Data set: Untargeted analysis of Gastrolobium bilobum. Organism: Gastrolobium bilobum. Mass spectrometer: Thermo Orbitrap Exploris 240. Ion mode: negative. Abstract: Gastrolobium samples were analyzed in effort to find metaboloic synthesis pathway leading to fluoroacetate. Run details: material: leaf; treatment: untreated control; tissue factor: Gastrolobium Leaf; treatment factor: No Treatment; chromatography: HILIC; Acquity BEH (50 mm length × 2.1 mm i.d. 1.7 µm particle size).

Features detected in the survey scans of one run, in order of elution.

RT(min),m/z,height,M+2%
0.02,339.2000,4.7e4,-
0.03,50.5200,6.5e4,-
0.04,215.8764,6.5e4,-
0.04,134.8946,1.0e5,-
0.05,68.0016,9.2e4,-
0.05,251.0204,4.5e4,-
0.05,134.8946,1.2e5,-
0.05,219.9500,4.5e4,-
0.06,316.7391,5.9e4,-
0.07,191.9321,7.0e4,-
0.07,341.8360,5.0e4,-
0.08,146.9386,5.0e5,-
0.10,146.9386,5.3e5,-
0.11,146.9386,5.5e5,-
0.12,91.0074,3.5e5,-
0.13,93.0078,4.3e5,-
0.14,90.9998,3.4e5,-
0.14,320.9967,6.0e4,-
0.14,197.8081,1.2e5,-
0.14,195.8109,6.9e4,-
0.14,199.8050,5.1e4,-
0.14,93.0078,4.2e5,-
0.14,226.9785,9.5e4,-
0.14,325.8622,8.7e4,-
0.14,340.8362,7.8e4,-
0.14,136.9099,6.8e4,-
0.14,209.8338,6.0e4,-
0.14,327.8593,4.3e4,-
0.15,258.9159,4.0e5,-
0.15,349.8671,2.0e5,-
0.15,386.8412,1.9e5,-
0.15,205.8397,1.9e5,-
0.15,207.8368,1.6e5,-
0.15,394.8910,6.5e4,-
0.15,98.9490,2.0e5,-
0.15,180.9730,1.5e5,-
0.15,367.9063,8.7e4,-
0.15,168.9894,8.6e4,-
0.15,342.8773,8.2e4,-
0.15,147.9469,6.2e4,-
0.15,383.8804,5.4e4,-
0.15,171.9317,5.2e4,-
0.15,130.9365,5.1e4,-
0.15,145.9497,4.8e4,-
0.15,147.9270,4.5e4,-
0.15,129.9364,4.2e5,-
0.15,335.8910,3.3e5,-
0.15,586.3741,2.8e5,-
0.15,543.4418,1.8e5,-
0.15,248.9599,1.5e5,-
0.15,174.9260,1.2e5,-
0.15,593.1223,8.7e4,-
0.15,264.9344,7.3e4,-
0.15,65.2653,6.7e4,-
0.15,58.6057,5.9e4,-
0.15,683.1723,5.9e4,-
0.15,348.8591,5.7e4,-
0.15,275.8796,5.2e4,-
0.15,225.8974,5.0e4,-
0.15,145.9418,4.7e4,-
0.15,595.1216,4.5e4,-
0.15,189.9316,1.9e5,-
0.15,68.9958,1.8e5,-
0.15,239.0598,1.6e5,-
0.15,172.9579,1.2e5,-
0.15,98.9392,1.2e5,-
0.15,681.2967,1.1e5,-
0.15,331.9324,9.1e4,-
0.15,313.0785,9.1e4,-
0.15,601.3614,9.0e4,-
0.15,619.3716,7.9e4,-
0.15,491.3747,5.8e4,-
0.15,165.0409,5.4e4,-
0.15,187.0976,4.9e4,-
0.15,201.9576,4.5e4,-
0.16,129.9758,5.2e5,-
0.16,250.1449,4.7e5,-
0.16,489.3954,2.1e5,-
0.16,339.2330,1.9e5,-
0.16,545.2992,1.9e5,-
0.16,223.9086,1.5e5,-
0.16,218.9634,1.5e5,-
0.16,602.3680,1.0e5,-
0.16,461.1160,9.5e4,-
0.16,553.2885,8.6e4,-
0.16,191.9320,8.1e4,-
0.16,599.3808,7.6e4,-
0.16,385.8735,7.1e4,-
0.16,101.9414,6.8e4,-
0.16,281.9500,6.1e4,-
0.16,236.9528,6.0e4,-
0.16,146.0346,5.1e4,-
0.16,148.9189,4.7e4,-
0.16,80.0016,4.4e4,-
0.16,220.1469,3.0e5,-
0.16,171.9469,2.1e5,-
0.16,273.8911,2.0e5,-
0.16,142.9290,1.2e5,-
0.16,115.9207,1.2e5,-
0.16,316.0175,1.2e5,-
0.16,630.3867,1.0e5,-
0.16,363.2003,7.4e4,-
0.16,102.9319,6.7e4,-
0.16,547.3148,6.6e4,-
0.16,163.9857,5.5e4,-
0.16,353.2154,5.3e4,-
0.16,194.9058,5.0e5,-
0.16,117.0193,2.1e5,-
0.16,191.0561,2.0e5,-
0.16,188.9416,1.2e5,-
0.16,113.9889,1.1e5,-
0.16,148.0545,9.8e4,-
0.16,195.9059,9.1e4,-
0.16,87.0087,7.9e4,-
0.16,359.0841,7.8e4,-
0.16,231.9166,7.6e4,-
0.16,417.2721,7.5e4,-
0.16,148.0502,6.3e4,-
0.16,103.0037,6.1e4,-
0.16,143.9520,5.5e4,-
0.16,315.9383,4.7e4,-
0.16,635.3666,4.5e4,-
0.16,489.2775,4.9e5,35
0.16,101.9337,2.6e5,-
0.16,495.3693,2.5e5,-
0.16,346.1773,1.4e5,-
0.16,63.9926,1.4e5,-
0.16,277.9079,1.3e5,-
0.16,564.3443,1.1e5,-
0.16,82.9718,1.1e5,-
0.16,98.9558,1.1e5,-
0.16,432.3336,1.1e5,-
0.16,63.0440,1.0e5,-
0.16,315.8931,7.9e4,-
0.16,540.2717,7.8e4,-
0.16,263.1654,7.6e4,-
0.16,264.1605,7.3e4,-
0.16,199.0069,6.2e4,-
0.16,290.1975,5.7e4,-
0.16,135.0121,5.4e4,-
0.16,290.1399,5.1e4,-
0.17,382.3327,5.1e5,-
0.17,257.0345,4.4e5,-
0.17,80.9748,3.4e5,-
0.17,412.1924,2.5e5,-
0.17,580.3389,2.4e5,-
0.17,195.1389,1.9e5,-
0.17,291.2001,1.9e5,-
0.17,530.0854,1.8e5,-
0.17,283.2644,1.7e5,-
0.17,528.0876,1.7e5,-
0.17,384.1648,1.5e5,-
0.17,399.3227,1.4e5,-
0.17,372.3040,1.3e5,-
0.17,165.0191,1.2e5,-
0.17,338.1609,1.2e5,-
0.17,211.1340,1.1e5,-
0.17,191.0197,1.1e5,-
0.17,556.4586,9.7e4,-
0.17,194.9243,9.5e4,-
0.17,133.0142,9.4e4,-
0.17,511.3279,8.6e4,-
0.17,62.9854,8.4e4,-
0.17,437.2560,8.3e4,-
0.17,521.3553,7.5e4,-
0.17,173.0456,7.3e4,-
0.17,395.1900,6.6e4,-
0.17,351.8673,5.5e4,-
0.17,166.9478,5.1e4,-
0.17,363.9732,4.5e4,-
0.17,262.9760,4.4e4,-
0.17,223.1340,5.5e5,-
0.17,311.1687,5.3e5,-
0.17,325.1843,4.1e5,-
0.17,329.1182,3.5e5,-
0.17,534.9894,3.5e5,-
0.17,297.1530,3.1e5,-
0.17,383.1907,2.6e5,-
0.17,395.2443,2.2e5,-
0.17,277.1844,1.7e5,-
0.17,503.0666,1.6e5,-
0.17,393.1968,1.6e5,-
0.17,60.7801,1.5e5,-
0.17,379.1951,1.4e5,-
0.17,596.3337,1.4e5,-
0.17,291.1351,1.3e5,-
0.17,501.0684,1.3e5,-
0.17,78.9189,1.2e5,-
0.17,171.0663,1.2e5,-
0.17,339.1999,1.1e5,-
0.17,477.2543,1.1e5,-
0.17,540.9826,1.0e5,-
0.17,80.9168,1.0e5,-
0.17,353.2011,1.0e5,-
0.17,294.1349,9.8e4,-
0.17,317.1396,9.4e4,-
0.17,219.9502,8.5e4,-
0.17,145.9310,7.6e4,-
0.17,61.0021,7.6e4,-
0.17,158.9755,6.8e4,-
